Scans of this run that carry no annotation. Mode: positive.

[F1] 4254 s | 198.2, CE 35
163.3 <27>; 156.2 <28>; 151.9 <37>; 128.1 <46>; 121.2 <79>; 114.0 <30>; 110.8 <100>; 100.0 <81>; 97.0 <77>; 96.1 <25>; 93.1 <59>; 82.9 <83>; 80.8 <31>; 69.0 <45>

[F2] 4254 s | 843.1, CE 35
798.7 <100>; 742.3 <81>; 730.0 <58>

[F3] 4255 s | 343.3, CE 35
325.3 <100>; 307.4 <8>; 302.3 <1>; 301.7 <1>; 299.5 <2>; 297.3 <2>; 291.2 <1>; 247.3 <1>; 237.3 <2>; 202.6 <1>; 197.0 <2>; 175.2 <2>; 169.3 <2>; 145.0 <1>

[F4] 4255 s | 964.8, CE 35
947.4 <68>; 813.1 <30>; 735.2 <100>

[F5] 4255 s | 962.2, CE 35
944.4 <73>; 916.8 <71>; 811.9 <76>; 779.0 <100>; 476.4 <70>

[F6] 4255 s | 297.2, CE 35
288.7 <2>; 282.2 <3>; 279.3 <100>; 269.1 <3>; 261.3 <5>; 243.2 <3>; 241.0 <3>; 239.2 <11>; 229.1 <3>; 228.3 <4>; 225.2 <2>; 214.9 <3>; 167.4 <2>; 123.0 <2>

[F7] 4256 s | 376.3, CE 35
359.2 <91>; 345.4 <17>; 341.2 <100>; 335.0 <22>; 332.5 <17>; 309.5 <12>; 305.2 <13>; 294.7 <30>; 291.2 <34>; 269.5 <10>; 245.2 <18>; 225.3 <17>; 221.1 <15>; 136.7 <27>

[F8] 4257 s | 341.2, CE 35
325.3 <100>; 312.3 <3>; 308.5 <1>; 307.3 <4>; 301.3 <3>; 294.2 <1>; 211.4 <2>; 160.1 <1>

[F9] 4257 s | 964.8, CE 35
871.5 <100>; 740.4 <30>

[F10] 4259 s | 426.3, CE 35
409.3 <67>; 408.2 <100>; 407.4 <23>; 391.0 <4>; 385.2 <19>; 376.8 <5>; 373.1 <7>; 340.3 <5>; 324.5 <10>; 315.3 <6>; 312.3 <10>; 264.2 <17>; 229.5 <5>; 167.2 <6>

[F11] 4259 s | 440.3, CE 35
423.3 <64>; 422.4 <100>; 416.8 <70>; 405.3 <53>; 351.5 <24>; 339.4 <24>; 293.4 <41>; 227.1 <14>; 213.2 <35>; 208.9 <60>; 189.2 <23>; 183.0 <46>

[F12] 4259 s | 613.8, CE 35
595.9 <45>; 568.8 <34>; 531.3 <100>; 458.6 <13>; 391.4 <23>; 356.9 <29>; 340.6 <8>; 329.1 <49>

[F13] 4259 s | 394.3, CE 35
377.3 <100>; 376.1 <16>; 362.9 <4>; 359.1 <8>; 349.2 <4>; 348.6 <6>; 341.3 <10>; 323.4 <13>; 320.1 <13>; 304.2 <4>; 282.3 <11>; 235.2 <4>; 206.7 <9>; 139.0 <6>

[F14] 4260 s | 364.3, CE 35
347.0 <100>; 346.2 <60>; 315.3 <7>; 295.6 <22>; 277.3 <83>; 251.1 <15>; 201.2 <16>; 200.1 <16>; 177.0 <33>; 171.2 <28>; 158.9 <55>; 149.1 <16>; 136.8 <16>; 133.1 <20>

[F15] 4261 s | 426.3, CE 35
426.1 <25>; 417.1 <53>; 409.3 <42>; 408.6 <33>; 407.9 <100>; 377.2 <43>; 372.9 <33>; 367.5 <34>; 356.5 <65>; 343.7 <24>; 310.8 <33>; 269.0 <21>; 267.0 <27>; 141.0 <20>

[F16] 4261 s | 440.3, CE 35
423.3 <55>; 421.7 <100>; 405.1 <41>; 396.4 <18>; 393.5 <19>; 387.0 <13>; 380.0 <21>; 353.3 <28>; 348.3 <12>; 336.2 <21>; 334.4 <17>; 233.4 <20>; 222.5 <12>; 159.0 <18>

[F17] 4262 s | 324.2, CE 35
268.2 <100>; 240.2 <1>; 212.2 <1>

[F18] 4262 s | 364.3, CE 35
347.1 <45>; 346.1 <100>; 329.0 <24>; 328.3 <20>; 314.9 <12>; 295.3 <14>; 277.2 <28>; 273.9 <16>; 271.1 <13>; 209.3 <21>; 191.1 <23>; 145.2 <14>; 137.3 <21>; 113.3 <25>

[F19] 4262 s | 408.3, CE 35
391.5 <12>; 390.6 <100>; 373.5 <53>; 365.1 <31>; 364.4 <60>; 354.9 <19>; 337.4 <15>; 314.3 <20>; 299.1 <12>; 297.4 <17>; 243.2 <19>; 229.3 <30>; 227.5 <16>; 170.8 <15>

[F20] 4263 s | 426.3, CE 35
422.3 <14>; 408.2 <100>; 397.1 <13>; 395.0 <23>; 391.5 <15>; 384.9 <16>; 357.5 <16>; 354.5 <14>; 352.3 <12>; 342.2 <23>; 332.6 <17>; 310.1 <23>; 225.4 <18>; 203.2 <17>

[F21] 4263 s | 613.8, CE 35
577.4 <39>; 546.5 <22>; 449.4 <100>; 188.8 <35>

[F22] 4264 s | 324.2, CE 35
268.1 <100>; 212.2 <2>; 150.1 <1>

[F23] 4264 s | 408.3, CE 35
391.5 <40>; 390.7 <57>; 390.1 <100>; 380.4 <41>; 373.1 <66>; 355.1 <10>; 348.2 <17>; 343.2 <43>; 337.5 <32>; 235.0 <52>; 187.1 <12>; 185.2 <22>; 157.0 <12>

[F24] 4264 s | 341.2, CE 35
332.9 <2>; 323.3 <100>; 313.4 <2>; 305.3 <5>; 300.2 <2>; 285.3 <2>; 283.1 <2>; 265.2 <2>; 247.2 <6>; 239.3 <2>; 211.0 <2>; 205.2 <6>; 186.7 <3>; 109.0 <3>

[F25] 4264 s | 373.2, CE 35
356.3 <4>; 355.2 <100>; 337.3 <12>; 327.2 <2>; 307.4 <6>; 281.3 <8>; 279.3 <18>; 261.6 <4>; 259.2 <5>; 211.1 <4>; 185.3 <2>; 174.8 <2>; 172.9 <2>; 165.2 <5>

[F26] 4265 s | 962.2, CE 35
944.4 <31>; 919.1 <100>; 787.2 <53>

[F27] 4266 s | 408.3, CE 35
391.5 <19>; 390.3 <100>; 377.2 <14>; 364.3 <42>; 355.3 <31>; 351.6 <21>; 337.2 <28>; 279.4 <16>; 271.2 <23>; 257.3 <24>; 219.8 <27>; 217.3 <15>; 186.3 <22>; 143.1 <15>

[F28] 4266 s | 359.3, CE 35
341.3 <100>; 328.0 <3>; 323.2 <7>; 317.1 <2>; 313.3 <2>; 265.2 <2>; 251.1 <6>; 247.2 <6>; 241.1 <2>; 233.1 <3>; 183.1 <4>; 149.2 <2>; 135.1 <8>; 132.9 <4>

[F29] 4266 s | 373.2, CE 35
357.6 <8>; 355.3 <100>; 337.4 <12>; 327.5 <15>; 296.4 <8>; 295.3 <15>; 281.2 <29>; 279.3 <12>; 269.3 <10>; 268.1 <30>; 265.2 <17>; 239.3 <8>; 215.4 <10>; 169.1 <12>

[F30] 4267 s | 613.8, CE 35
570.2 <100>; 454.9 <38>; 279.3 <24>

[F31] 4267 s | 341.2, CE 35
323.3 <100>; 313.5 <3>; 305.5 <7>; 302.8 <3>; 282.9 <3>; 281.2 <10>; 253.6 <4>; 247.2 <4>; 246.0 <3>; 242.9 <3>; 237.2 <3>; 227.0 <3>; 136.9 <3>; 133.0 <5>

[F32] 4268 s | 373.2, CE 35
355.3 <100>; 354.6 <28>; 343.1 <6>; 338.4 <9>; 337.1 <6>; 311.3 <20>; 281.2 <24>; 279.2 <11>; 271.2 <6>; 261.5 <7>; 241.1 <11>; 239.3 <11>; 217.4 <7>; 157.1 <9>

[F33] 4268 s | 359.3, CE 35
341.3 <100>; 325.4 <2>; 323.3 <3>; 316.3 <3>; 313.3 <4>; 298.5 <2>; 265.3 <2>; 251.1 <17>; 247.4 <4>; 246.6 <5>; 237.2 <1>; 134.7 <2>; 133.0 <3>; 121.0 <2>

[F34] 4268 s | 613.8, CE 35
596.1 <100>; 595.3 <17>; 553.2 <18>; 538.2 <16>; 535.3 <13>; 512.0 <44>; 478.2 <11>; 467.1 <57>; 326.2 <31>

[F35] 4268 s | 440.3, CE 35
431.8 <25>; 423.2 <49>; 422.2 <54>; 421.3 <44>; 404.9 <100>; 371.1 <30>; 369.0 <25>; 366.7 <29>; 323.1 <21>; 283.2 <23>; 267.1 <36>; 203.0 <23>; 147.1 <20>; 132.9 <29>

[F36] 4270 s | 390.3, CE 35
373.0 <72>; 359.0 <5>; 355.2 <100>; 341.3 <88>; 227.9 <11>; 194.9 <14>; 191.1 <4>; 181.2 <6>; 163.1 <10>

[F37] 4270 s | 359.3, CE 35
341.3 <100>; 339.3 <5>; 314.0 <2>; 313.1 <3>; 265.3 <9>; 262.0 <1>; 255.3 <5>; 251.5 <6>; 247.3 <1>; 219.0 <2>; 209.0 <2>; 173.3 <3>; 137.2 <4>; 119.2 <3>

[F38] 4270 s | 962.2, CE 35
481.6 <100>

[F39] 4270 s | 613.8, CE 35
595.0 <100>; 559.6 <48>; 549.4 <15>; 524.4 <21>; 456.8 <39>; 450.5 <10>; 414.9 <25>; 367.2 <35>; 323.2 <19>; 242.9 <23>; 222.2 <42>

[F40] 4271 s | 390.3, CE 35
380.5 <7>; 373.0 <28>; 372.1 <5>; 360.1 <10>; 359.1 <7>; 355.2 <77>; 341.3 <100>; 337.4 <8>; 335.1 <3>; 323.5 <12>; 291.6 <3>; 261.1 <5>; 194.9 <4>; 173.1 <4>

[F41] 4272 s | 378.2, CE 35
360.9 <52>; 360.2 <63>; 347.0 <81>; 342.2 <48>; 336.1 <73>; 329.2 <85>; 244.0 <83>; 215.0 <39>; 197.0 <46>; 195.1 <43>; 183.3 <55>; 155.2 <39>; 151.1 <100>; 127.1 <86>

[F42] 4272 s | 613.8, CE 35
596.5 <45>; 586.3 <100>; 575.7 <31>; 572.9 <10>; 521.8 <13>; 503.6 <67>; 500.5 <43>; 485.5 <93>; 463.3 <17>; 457.9 <31>; 455.2 <21>

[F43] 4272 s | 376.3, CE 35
359.1 <43>; 358.0 <27>; 341.3 <100>; 335.3 <15>; 327.0 <37>; 305.2 <18>; 304.5 <11>; 265.5 <15>; 259.9 <16>; 245.4 <14>; 237.1 <19>; 205.2 <17>; 187.1 <22>; 153.1 <14>

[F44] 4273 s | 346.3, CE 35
329.2 <71>; 328.1 <67>; 311.1 <85>; 275.3 <39>; 269.3 <16>; 241.2 <50>; 237.2 <59>; 202.6 <100>; 193.0 <42>; 178.9 <32>; 161.3 <80>; 155.0 <48>; 151.3 <62>; 107.0 <79>

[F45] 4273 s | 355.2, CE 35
337.3 <100>; 314.0 <38>; 267.3 <10>; 262.9 <6>; 243.4 <6>; 241.2 <6>; 234.6 <2>; 225.3 <15>; 201.5 <6>; 171.2 <13>; 108.9 <3>

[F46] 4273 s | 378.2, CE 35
360.9 <45>; 360.3 <100>; 359.6 <22>; 342.8 <43>; 337.0 <12>; 290.4 <31>; 289.4 <21>; 272.9 <17>; 247.6 <12>; 239.6 <11>; 217.0 <30>; 175.2 <33>; 156.9 <22>; 137.0 <21>

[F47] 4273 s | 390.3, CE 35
373.0 <64>; 358.7 <8>; 355.2 <82>; 344.0 <3>; 341.3 <100>; 337.3 <4>; 293.4 <9>; 290.1 <7>; 242.9 <6>; 236.5 <8>; 215.0 <6>; 213.3 <2>

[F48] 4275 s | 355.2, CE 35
337.3 <100>; 319.2 <9>; 314.0 <43>; 313.3 <18>; 284.4 <5>; 283.6 <5>; 277.0 <4>; 261.2 <9>; 255.3 <9>; 243.2 <6>; 207.2 <10>; 187.2 <7>; 172.3 <6>; 157.2 <6>

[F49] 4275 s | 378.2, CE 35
361.2 <49>; 360.2 <100>; 342.8 <86>; 324.7 <41>; 310.1 <22>; 273.3 <22>; 267.3 <24>; 248.3 <20>; 216.7 <28>; 213.2 <25>; 150.9 <22>; 147.0 <35>; 141.1 <24>; 127.0 <27>

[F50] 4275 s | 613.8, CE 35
585.3 <72>; 554.8 <58>; 326.9 <37>; 220.7 <100>

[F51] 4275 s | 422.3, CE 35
405.0 <13>; 404.3 <100>; 381.2 <15>; 369.3 <32>; 354.9 <42>; 325.5 <16>; 297.3 <24>; 283.4 <16>; 273.5 <18>; 265.6 <18>; 213.1 <23>; 197.2 <15>; 175.0 <16>; 149.0 <12>

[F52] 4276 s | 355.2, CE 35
337.3 <100>; 331.7 <3>; 319.3 <10>; 313.9 <23>; 311.2 <4>; 288.4 <3>; 266.1 <4>; 261.2 <4>; 248.9 <3>; 241.3 <5>; 239.1 <3>; 211.3 <3>; 182.8 <5>; 130.9 <3>

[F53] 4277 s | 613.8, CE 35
596.1 <75>; 556.2 <76>; 498.4 <76>; 309.1 <79>; 287.2 <100>

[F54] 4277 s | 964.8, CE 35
888.2 <62>; 851.4 <14>; 772.3 <23>; 530.1 <23>; 489.2 <21>; 466.6 <17>; 353.3 <100>

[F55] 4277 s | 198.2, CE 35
186.1 <28>; 177.6 <25>; 156.7 <46>; 120.9 <26>; 114.1 <26>; 111.0 <32>; 109.1 <34>; 107.1 <100>; 100.0 <34>; 97.0 <65>; 94.8 <42>; 84.9 <26>; 82.8 <82>; 69.0 <49>

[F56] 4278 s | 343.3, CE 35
325.3 <100>; 323.2 <1>; 307.2 <1>; 299.3 <2>; 298.2 <3>; 294.2 <2>; 265.1 <1>; 256.0 <1>; 249.0 <3>; 241.2 <2>; 227.3 <2>; 185.3 <1>; 124.6 <1>

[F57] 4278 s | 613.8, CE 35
596.4 <59>; 553.5 <34>; 538.2 <29>; 527.4 <27>; 470.4 <60>; 441.7 <74>; 397.1 <61>; 241.0 <100>

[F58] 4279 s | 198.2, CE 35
177.6 <100>; 163.2 <48>; 142.6 <74>; 121.0 <55>; 113.9 <51>; 109.1 <88>; 106.8 <77>; 96.8 <69>; 94.7 <43>; 82.9 <50>; 71.9 <62>; 71.0 <54>; 69.1 <86>; 66.9 <78>

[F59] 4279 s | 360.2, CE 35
342.9 <72>; 342.0 <100>; 325.5 <32>; 301.3 <29>; 293.5 <49>; 279.2 <24>; 277.4 <15>; 241.2 <22>; 237.0 <20>; 197.1 <18>; 191.3 <31>; 141.0 <27>; 113.1 <15>; 109.0 <31>

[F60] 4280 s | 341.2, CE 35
325.2 <100>; 315.0 <2>; 307.1 <2>; 297.7 <1>; 294.2 <1>; 255.2 <2>; 251.3 <1>; 249.2 <2>; 227.0 <1>; 209.4 <1>; 195.0 <2>; 123.1 <2>

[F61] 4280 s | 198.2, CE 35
178.1 <34>; 128.0 <26>; 125.1 <28>; 121.0 <100>; 114.0 <27>; 111.0 <29>; 107.0 <38>; 99.9 <49>; 97.1 <49>; 95.1 <47>; 92.7 <23>; 82.9 <66>; 80.9 <30>; 68.9 <78>

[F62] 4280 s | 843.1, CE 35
795.9 <73>; 751.9 <100>; 633.1 <61>; 479.4 <24>

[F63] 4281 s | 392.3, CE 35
374.5 <100>; 343.4 <28>; 297.3 <48>; 280.2 <92>; 273.2 <39>; 261.5 <37>; 225.2 <29>; 218.0 <21>; 207.0 <39>; 168.0 <21>; 166.9 <80>; 150.0 <70>; 148.9 <74>; 138.7 <49>

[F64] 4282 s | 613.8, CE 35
572.3 <78>; 567.2 <54>; 251.0 <54>; 217.8 <60>; 215.5 <100>

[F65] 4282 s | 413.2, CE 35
395.3 <100>; 377.7 <14>; 369.4 <5>; 341.2 <4>; 325.1 <14>; 299.2 <11>; 291.2 <10>; 271.1 <7>; 255.4 <4>; 237.1 <5>; 235.2 <7>; 231.0 <10>; 207.8 <6>; 155.0 <4>

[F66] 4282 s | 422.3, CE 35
405.5 <35>; 404.0 <58>; 392.0 <23>; 387.2 <51>; 372.8 <40>; 355.4 <78>; 337.2 <58>; 315.3 <35>; 297.5 <100>; 281.2 <28>; 243.3 <26>; 195.0 <27>; 135.1 <28>; 126.8 <22>

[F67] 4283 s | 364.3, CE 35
354.5 <41>; 353.6 <13>; 347.4 <21>; 346.2 <100>; 336.4 <17>; 329.2 <20>; 323.1 <18>; 231.2 <19>; 193.3 <21>; 173.2 <10>; 137.4 <12>; 135.0 <12>; 113.0 <9>; 112.1 <9>

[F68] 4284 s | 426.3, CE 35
409.4 <21>; 336.6 <52>; 295.2 <100>; 282.9 <20>; 280.7 <26>; 154.9 <39>; 106.8 <29>

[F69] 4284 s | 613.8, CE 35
596.4 <31>; 595.7 <100>; 577.3 <24>; 553.6 <16>; 492.1 <25>

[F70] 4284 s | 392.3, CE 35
375.2 <32>; 374.1 <64>; 357.5 <26>; 350.7 <52>; 343.3 <63>; 333.3 <100>; 280.0 <38>; 257.9 <27>; 221.3 <24>; 193.2 <84>; 179.2 <28>; 150.0 <22>; 139.0 <19>; 113.1 <25>

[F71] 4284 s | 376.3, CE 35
359.2 <100>; 358.2 <71>; 344.9 <46>; 341.5 <26>; 335.1 <13>; 327.1 <74>; 313.0 <26>; 309.3 <15>; 291.5 <48>; 277.2 <11>; 211.1 <14>; 195.0 <13>; 175.0 <16>; 139.1 <19>

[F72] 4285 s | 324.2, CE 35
308.6 <2>; 268.2 <100>; 212.2 <4>; 149.0 <1>

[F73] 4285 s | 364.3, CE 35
347.3 <28>; 346.4 <100>; 323.3 <53>; 306.5 <20>; 304.5 <20>; 295.3 <15>; 277.2 <35>; 225.1 <17>; 211.3 <15>; 205.4 <37>; 187.2 <21>; 147.1 <48>; 135.2 <44>; 120.8 <27>

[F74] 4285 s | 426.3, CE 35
408.4 <100>; 384.2 <20>; 378.4 <16>; 338.5 <97>; 239.1 <36>

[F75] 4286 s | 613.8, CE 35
596.5 <99>; 595.6 <65>; 581.5 <21>; 553.4 <100>; 551.6 <22>; 513.0 <34>; 472.0 <67>; 471.1 <26>; 370.4 <52>; 337.2 <16>; 326.2 <27>; 298.8 <16>; 279.3 <20>; 228.7 <20>

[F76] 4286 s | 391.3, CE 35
377.2 <33>; 374.3 <100>; 368.5 <65>; 360.9 <26>; 357.5 <50>; 336.2 <56>; 325.7 <46>; 279.8 <82>; 259.1 <27>; 247.7 <25>; 225.2 <33>; 204.8 <71>; 172.2 <35>; 148.8 <32>

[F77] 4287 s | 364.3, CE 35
349.6 <24>; 347.5 <18>; 346.2 <100>; 233.2 <31>; 223.4 <32>; 210.4 <31>; 191.4 <19>; 161.0 <15>; 159.4 <20>; 137.0 <30>; 135.1 <15>; 116.0 <15>; 114.9 <21>

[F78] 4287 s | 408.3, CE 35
391.4 <41>; 390.6 <100>; 372.8 <30>; 362.3 <11>; 359.1 <18>; 346.5 <28>; 311.5 <53>; 283.2 <12>; 279.3 <17>; 265.5 <21>; 209.2 <11>; 146.9 <66>

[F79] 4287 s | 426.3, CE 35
417.2 <100>; 409.7 <30>; 408.5 <69>; 396.2 <21>; 391.1 <30>; 385.6 <27>; 381.3 <93>; 372.3 <78>; 357.4 <74>; 264.9 <28>; 261.0 <25>; 173.2 <19>

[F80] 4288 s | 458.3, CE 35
442.3 <12>; 426.6 <38>; 343.7 <100>; 325.0 <12>; 323.3 <37>

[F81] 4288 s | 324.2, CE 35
306.2 <2>; 268.2 <100>; 212.1 <4>

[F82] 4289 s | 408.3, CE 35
391.2 <20>; 390.5 <100>; 376.0 <18>; 373.3 <34>; 372.6 <33>; 352.0 <40>; 343.3 <10>; 341.2 <36>; 251.4 <6>; 192.0 <43>; 134.6 <22>

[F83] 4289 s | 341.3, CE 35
323.4 <100>; 305.2 <2>; 298.8 <3>; 286.9 <2>; 283.1 <2>; 280.4 <2>; 239.2 <3>; 230.7 <2>; 216.9 <3>; 182.7 <2>; 179.1 <5>; 159.0 <3>; 135.2 <8>; 133.0 <2>

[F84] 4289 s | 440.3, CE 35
435.8 <52>; 422.6 <31>; 421.9 <90>; 408.8 <100>; 405.3 <17>; 404.2 <13>; 394.9 <81>; 381.3 <76>; 367.5 <20>; 249.3 <37>; 240.3 <44>; 219.4 <56>

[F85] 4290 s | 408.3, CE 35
391.0 <100>; 390.2 <83>; 373.3 <12>; 372.6 <14>; 359.1 <21>; 306.9 <23>; 285.4 <33>; 283.4 <21>; 241.0 <14>; 171.2 <91>; 167.0 <11>

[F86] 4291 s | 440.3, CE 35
422.6 <100>; 399.3 <19>; 353.3 <63>; 278.4 <22>; 263.4 <32>; 137.2 <20>

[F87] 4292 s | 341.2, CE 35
323.3 <100>; 305.3 <6>; 295.3 <4>; 282.9 <8>; 245.1 <5>; 217.2 <25>; 197.1 <4>; 189.1 <9>; 187.2 <6>; 185.1 <7>; 165.1 <12>; 146.8 <10>; 137.2 <15>; 112.9 <8>

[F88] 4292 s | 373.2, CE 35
356.4 <27>; 355.1 <100>; 337.6 <55>; 312.9 <25>; 299.1 <21>; 283.9 <27>; 279.3 <51>; 271.1 <15>; 265.5 <35>; 201.1 <21>; 197.4 <26>; 193.7 <16>; 182.9 <68>; 140.7 <15>

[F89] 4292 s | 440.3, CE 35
423.3 <54>; 404.6 <12>; 391.3 <31>; 317.5 <26>; 277.0 <47>; 266.9 <36>; 226.1 <33>; 209.4 <100>; 140.9 <25>; 139.2 <19>; 129.0 <20>

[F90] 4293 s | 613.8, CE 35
555.4 <75>; 473.2 <100>; 314.5 <56>; 297.1 <48>; 281.1 <93>; 205.1 <52>

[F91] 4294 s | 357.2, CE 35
342.1 <4>; 341.3 <100>; 339.0 <6>; 323.2 <10>; 313.2 <6>; 273.1 <4>; 265.2 <17>; 251.2 <30>; 232.1 <4>; 218.2 <5>; 200.9 <13>; 196.8 <4>; 170.8 <8>; 151.2 <4>

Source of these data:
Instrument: LTQ-FT (Thermo Fisher Scientific)
This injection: blank or medium control
Study: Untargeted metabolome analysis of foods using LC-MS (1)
